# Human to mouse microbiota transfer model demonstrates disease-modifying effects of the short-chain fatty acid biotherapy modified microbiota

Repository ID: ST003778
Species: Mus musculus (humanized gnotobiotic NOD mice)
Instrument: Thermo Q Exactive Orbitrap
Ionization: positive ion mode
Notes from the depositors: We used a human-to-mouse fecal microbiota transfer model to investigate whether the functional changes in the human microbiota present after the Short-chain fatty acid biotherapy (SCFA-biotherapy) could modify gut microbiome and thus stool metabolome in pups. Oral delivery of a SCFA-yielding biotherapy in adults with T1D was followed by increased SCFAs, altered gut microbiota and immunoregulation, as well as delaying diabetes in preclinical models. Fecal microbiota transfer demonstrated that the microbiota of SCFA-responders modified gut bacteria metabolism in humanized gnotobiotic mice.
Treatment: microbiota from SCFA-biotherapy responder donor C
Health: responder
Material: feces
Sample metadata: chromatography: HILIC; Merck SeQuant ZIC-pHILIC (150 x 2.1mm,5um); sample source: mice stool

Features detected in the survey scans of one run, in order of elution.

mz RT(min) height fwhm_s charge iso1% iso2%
335.1614 13.70 1.1e6 8 - - -
348.0708 13.71 3.3e6 16 - - -
271.1290 13.71 3.0e6 21 - - -
184.0722 13.71 1.7e6 24 - - -
384.2133 13.71 1.5e6 18 - - -
288.1212 13.71 1.4e6 22 - - -
284.1444 13.71 1.3e6 21 - - -
369.1411 13.71 1.2e6 11 - - -
169.0742 13.73 1.7e6 16 - - -
326.1715 13.73 1.5e6 22 - - -
307.0989 13.73 1.4e6 25 - - -
276.1567 13.73 1.3e6 18 - - -
164.0923 13.75 5.0e6 24 - - -
135.0556 13.75 3.0e6 24 - - -
122.0238 13.75 1.7e6 39 - - -
112.0395 13.75 1.6e6 37 - - -
378.1764 13.75 1.5e6 25 - - -
226.1079 13.75 1.4e6 14 - - -
95.0603 13.75 1.4e6 12 - - -
132.0658 13.76 3.2e6 17 - - -
240.0977 13.76 2.2e6 31 - - -
315.1147 13.76 1.7e6 30 - - -
294.1818 13.76 1.4e6 16 - - -
398.2023 13.79 1.4e6 16 - - -
345.1781 13.79 1.2e6 19 - - -
260.0769 13.79 1.1e6 12 - - -
145.0975 13.79 1.0e6 18 - - -
274.1041 13.81 4.5e6 69 - - -
218.1142 13.81 2.4e6 20 - - -
408.1481 13.81 1.4e6 19 - - -
476.2360 13.81 1.4e6 33 - - -
365.1059 13.81 1.3e6 70 - - -
386.1662 13.82 1.2e6 16 - - -
300.1070 13.82 1.1e6 57 - - -
383.1204 13.82 1.0e6 13 - - -
132.1022 13.85 1.7e6 15 - - -
346.1292 13.85 1.0e6 17 - - -
231.1456 13.87 1.1e6 17 - - -
370.1726 13.87 1.0e6 20 - - -
403.1950 13.88 1.1e6 12 - - -
148.0971 13.90 4.0e6 18 - - -
306.1187 13.90 3.0e6 34 - - -
274.1882 13.90 2.9e6 16 - - -
283.1645 13.90 2.6e6 24 - - -
187.1083 13.90 2.5e6 17 - - -
178.1080 13.90 2.1e6 15 - - -
329.1318 13.90 1.6e6 16 - - -
191.1033 13.90 1.5e6 16 - - -
227.1020 13.90 1.2e6 26 - - -
359.1935 13.90 1.2e6 14 - - -
230.1140 13.91 5.2e6 17 1 10 -
316.1509 13.91 4.3e6 19 1 18 -
244.1296 13.91 3.9e6 16 - - -
192.0871 13.91 3.4e6 16 - - -
173.0926 13.91 2.7e6 15 - - -
434.2257 13.91 2.0e6 24 - - -
351.2283 13.91 1.4e6 25 - - -
294.1062 13.93 3.6e6 14 1 13 -
226.0826 13.93 2.1e6 16 - - -
227.1395 13.93 1.9e6 19 - - -
277.1036 13.93 1.4e6 28 - - -
308.1544 13.93 1.0e6 11 - - -
286.1765 13.94 2.4e6 14 - - -
257.1251 13.94 1.3e6 12 - - -
312.1560 13.94 1.2e6 20 - - -
220.1298 13.96 1.5e6 17 - - -
240.1086 13.96 1.0e6 34 - - -
90.0551 13.97 2.6e6 15 - - -
205.0690 13.97 2.6e6 21 - - -
229.0822 13.97 2.0e6 14 - - -
313.1761 14.00 2.8e6 18 - - -
204.0985 14.00 2.2e6 26 - - -
300.1924 14.00 1.5e6 19 - - -
238.0717 14.02 3.9e6 30 1 16 -
208.6113 14.02 2.2e6 24 - - -
188.1035 14.02 2.0e6 19 - - -
162.1129 14.02 1.8e6 15 - - -
470.1874 14.02 1.1e6 27 - - -
373.1729 14.04 3.2e6 30 1 21 -
215.0533 14.04 2.6e6 28 - - -
246.1816 14.04 2.0e6 18 - - -
305.0849 14.04 1.5e6 42 - - -
347.1814 14.04 1.0e6 25 - - -
329.2553 14.05 2.2e6 18 - - -
390.2004 14.05 1.6e6 16 - - -
217.6166 14.05 1.4e6 24 - - -
292.1663 14.05 1.3e6 10 - - -
125.0001 14.05 1.1e6 13 - - -
193.0703 14.05 1.1e6 20 - - -
261.1448 14.07 2.8e6 16 - - -
236.1135 14.07 2.5e6 89 - - -
393.1510 14.07 2.2e6 16 - - -
308.1594 14.07 1.1e6 6 - - -
278.0640 14.08 2.9e6 28 - - -
254.0645 14.08 1.2e6 40 - - -
104.1072 14.08 1.0e6 13 - - -
192.0661 14.10 5.1e6 25 - - -
246.1089 14.10 3.0e6 19 - - -
382.1974 14.10 1.6e6 29 - - -
238.0927 14.10 1.6e6 18 - - -
178.0716 14.10 1.5e6 27 - - -
314.1244 14.10 1.4e6 14 - - -
319.1626 14.10 1.3e6 23 - - -
209.0927 14.11 5.5e6 13 - - -
260.1132 14.11 3.8e6 13 - - -
250.1291 14.11 3.5e6 32 - - -
245.0752 14.11 1.6e6 16 - - -
406.2193 14.13 1.4e6 19 - - -
228.1083 14.13 1.4e6 17 - - -
399.1866 14.13 1.2e6 16 - - -
294.1668 14.14 2.2e6 19 - - -
227.0643 14.14 1.3e6 15 - - -
353.1712 14.14 1.0e6 20 - - -
233.0638 14.16 3.3e6 21 - - -
343.1490 14.16 1.8e6 29 - - -
127.1232 14.16 1.1e6 22 - - -
258.2179 14.16 1.0e6 26 - - -
369.1882 14.17 1.2e6 22 - - -
232.0821 14.20 3.8e6 53 - - -
223.0927 14.20 1.6e6 16 - - -
180.0871 14.22 3.9e6 77 - - -
252.1085 14.22 3.2e6 47 - - -
313.1378 14.23 2.0e6 19 - - -
423.2247 14.23 1.3e6 16 - - -
426.1993 14.25 2.3e6 16 - - -
366.1395 14.25 1.1e6 18 - - -
380.1850 14.26 2.4e6 26 - - -
401.1680 14.26 1.3e6 14 - - -
241.1185 14.26 1.2e6 21 - - -
386.1918 14.28 3.6e6 18 - - -
210.0977 14.28 2.7e6 27 - - -
174.0878 14.29 4.7e6 18 - - -
88.0393 14.31 4.5e6 16 - - -
321.1296 14.31 3.4e6 22 - - -
341.1702 14.31 2.4e6 26 - - -
202.0715 14.31 2.1e6 47 - - -
403.1347 14.31 1.8e6 20 - - -
387.1895 14.31 1.7e6 35 - - -
192.0249 14.31 1.6e6 46 - - -
273.1081 14.32 2.8e6 22 - - -
302.1705 14.32 2.7e6 20 - - -
190.1192 14.32 2.4e6 16 - - -
148.0731 14.32 2.0e6 16 - - -
394.2097 14.32 1.9e6 14 - - -
333.1649 14.32 1.5e6 21 - - -
328.1024 14.32 1.1e6 29 - - -
240.1431 14.32 1.0e6 16 - - -
242.0647 14.32 1.0e6 47 - - -
154.0979 14.34 1.6e6 21 - - -
285.1573 14.34 1.5e6 22 - - -
296.1971 14.34 1.2e6 35 - - -
318.1306 14.36 2.4e6 22 - - -
148.0813 14.36 1.2e6 11 - - -
220.0821 14.37 3.4e6 49 - - -
198.0439 14.37 1.9e6 25 - - -
278.1501 14.37 1.8e6 19 - - -
359.1568 14.37 1.6e6 32 - - -
327.1550 14.37 1.2e6 31 - - -
287.1721 14.37 1.1e6 14 - - -
286.1487 14.37 1.1e6 12 - - -
240.0481 14.39 3.9e6 26 - - -
311.1603 14.39 3.8e6 16 - - -
263.1241 14.39 2.8e6 33 - - -
148.0708 14.39 1.3e6 15 - - -
295.1138 14.39 1.1e6 16 - - -
262.1227 14.39 1.0e6 13 - - -
384.2131 14.40 2.9e6 26 - - -
332.1613 14.40 2.7e6 16 - - -
352.1869 14.40 2.1e6 20 1 30 -
277.1494 14.40 1.8e6 13 - - -
466.2304 14.40 1.7e6 17 - - -
370.1716 14.40 1.5e6 18 - - -
325.1761 14.42 1.6e6 28 - - -
270.1536 14.42 1.4e6 16 - - -
381.1877 14.42 1.1e6 38 - - -
148.0768 14.42 1.1e6 10 - - -
208.0723 14.43 3.4e6 38 - - -
398.2052 14.43 2.4e6 18 - - -
256.0934 14.45 3.6e6 16 - - -
204.1348 14.45 1.5e6 12 - - -
262.0923 14.45 1.5e6 32 - - -
255.0977 14.45 1.3e6 25 - - -
144.0658 14.45 1.3e6 26 - - -
337.2129 14.45 1.2e6 16 - - -
329.1707 14.46 2.8e6 26 - - -
357.1856 14.46 2.5e6 14 - - -
365.1823 14.46 2.4e6 17 - - -
201.0376 14.46 2.3e6 16 - - -
230.1326 14.46 2.3e6 17 - - -
266.0964 14.46 2.1e6 17 - - -
130.0977 14.46 1.9e6 69 - - -
279.1558 14.46 1.7e6 19 - - -
249.1450 14.46 1.7e6 16 - - -
259.0814 14.46 1.3e6 27 - - -
391.1829 14.46 1.2e6 19 - - -
236.1861 14.48 3.2e6 23 - - -
300.1311 14.48 2.1e6 25 - - -
222.1341 14.48 2.1e6 17 - - -
324.1558 14.48 1.7e6 16 - - -
125.0762 14.49 4.8e6 17 - - -
